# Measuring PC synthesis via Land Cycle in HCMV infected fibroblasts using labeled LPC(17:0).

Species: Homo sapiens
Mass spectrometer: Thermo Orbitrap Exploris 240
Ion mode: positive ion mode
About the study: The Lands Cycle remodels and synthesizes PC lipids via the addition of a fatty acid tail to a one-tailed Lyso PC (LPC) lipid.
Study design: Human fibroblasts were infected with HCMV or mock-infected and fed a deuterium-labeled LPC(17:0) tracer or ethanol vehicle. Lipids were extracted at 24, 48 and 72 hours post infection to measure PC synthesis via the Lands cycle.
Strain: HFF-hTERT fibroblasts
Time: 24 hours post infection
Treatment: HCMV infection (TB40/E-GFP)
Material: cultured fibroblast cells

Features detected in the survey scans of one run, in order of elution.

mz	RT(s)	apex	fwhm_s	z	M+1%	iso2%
1194.8180	469	5.7e5	4	1	107	-
413.2662	469	3.4e5	12	-	-	-
1454.0933	469	3.3e5	5	-	-	-
478.3889	469	3.2e5	13	-	-	-
871.6897	469	2.9e5	3	-	-	-
361.2738	469	2.6e5	4	-	-	-
563.4284	469	2.5e5	9	-	-	-
817.5804	469	2.5e5	10	-	-	-
690.5433	469	1.8e5	4	-	-	-
705.5871	469	1.7e5	8	-	-	-
642.5479	469	1.4e5	6	-	-	-
733.5931	470	3.7e5	16	-	-	-
535.3968	470	1.9e5	5	-	-	-
636.5920	470	1.8e5	4	-	-	-
782.6494	470	5.7e5	7	1	74	-
788.5441	470	4.1e5	5	-	-	-
742.5371	470	2.1e5	5	-	-	-
568.3628	470	1.9e5	4	-	-	-
625.2361	470	1.8e5	4	-	-	-
865.5749	470	1.8e5	5	-	-	-
804.6323	471	6.6e5	5	1	68	-
902.5856	471	2.5e5	7	-	-	-
489.2246	471	2.3e5	12	-	-	-
1502.0879	471	1.6e5	3	-	-	-
772.5234	472	4.3e5	4	1	59	-
554.5503	472	3.7e5	4	-	-	-
381.1674	472	2.0e5	4	-	-	-
483.2716	472	1.6e5	5	-	-	-
1110.7886	472	2.8e5	4	-	-	-
822.5983	473	8.7e5	12	-	-	-
822.6577	473	4.5e5	7	-	-	-
600.5193	473	2.9e5	16	-	-	-
664.6099	473	2.4e5	2	-	-	-
1480.1114	473	2.3e5	7	-	-	-
844.6056	473	7.3e5	16	-	-	-
607.4340	473	4.8e5	4	1	53	-
821.5899	473	4.5e5	7	-	-	-
1160.8011	473	4.0e5	5	1	61	-
796.5231	473	3.5e5	8	-	-	-
423.2140	473	1.3e5	5	-	-	-
613.5149	474	5.4e5	4	1	35	-
569.4774	474	5.3e5	6	1	40	-
835.6684	474	3.6e5	10	-	-	-
1528.1160	474	3.2e5	5	1	75	-
1504.1108	474	3.2e5	9	1	117	76
668.5826	474	3.1e5	4	-	-	-
731.5711	474	3.0e5	7	-	-	-
601.5228	474	2.2e5	4	-	-	-
1520.1019	475	5.4e5	7	1	81	-
823.6666	475	4.5e5	9	-	-	-
1544.1027	475	3.5e5	4	1	104	101
1564.1654	475	2.7e5	4	-	-	-
536.1650	475	2.4e5	8	-	-	-
1481.1132	475	2.2e5	6	-	-	-
279.1591	475	1.9e5	3	-	-	-
853.6785	475	1.8e5	7	-	-	-
1522.1162	475	8.6e5	4	1	100	69
588.5324	475	7.6e5	4	1	43	-
667.6713	475	7.1e5	4	1	54	-
1356.9106	475	5.6e5	4	1	113	48
784.5236	475	3.8e5	4	-	-	-
1562.1262	475	3.7e5	5	1	96	-
832.2400	475	3.4e5	8	-	-	-
611.5395	475	2.7e5	4	-	-	-
1561.1279	475	2.0e5	8	-	-	-
1587.1483	475	1.8e5	5	-	-	-
968.7005	476	8.9e5	4	1	71	24
802.5729	476	4.3e5	8	-	-	-
1551.1325	476	4.3e5	2	-	-	-
785.6279	476	3.8e5	7	-	-	-
791.5362	476	3.6e5	3	-	-	-
1144.7696	476	5.0e5	2	-	-	-
1293.8785	476	3.9e5	5	1	88	-
1565.1677	476	3.4e5	4	-	-	-
530.5295	476	3.1e5	2	-	-	-
398.3629	476	2.6e5	16	-	-	-
1566.1445	476	2.3e5	3	-	-	-
609.5929	477	8.5e5	4	1	48	-
850.6317	477	6.9e5	8	-	-	-
1581.1651	477	5.3e5	4	-	-	-
1387.8716	477	5.0e5	5	1	79	-
1137.8046	477	4.0e5	4	-	-	-
1532.1572	477	3.7e5	4	-	-	-
1474.1227	477	2.7e5	6	-	-	-
437.2726	477	2.4e5	9	-	-	-
808.6664	478	8.6e5	5	-	-	-
530.4413	478	8.4e5	25	-	-	-
830.6466	478	4.9e5	5	-	-	-
1580.1603	478	3.0e5	7	-	-	-
558.5090	478	8.4e5	4	1	48	-
1556.1595	478	8.2e5	5	1	89	-
642.6027	478	6.0e5	6	-	-	-
1541.1708	478	5.0e5	2	-	-	-
1601.2270	478	5.0e5	5	-	-	-
524.4752	478	4.7e5	4	-	-	-
845.6093	478	4.6e5	6	-	-	-
1525.1380	478	3.7e5	5	-	-	-
523.4718	479	8.4e5	5	-	-	-
800.5572	479	7.8e5	8	-	-	-
563.4640	479	5.4e5	4	-	-	-
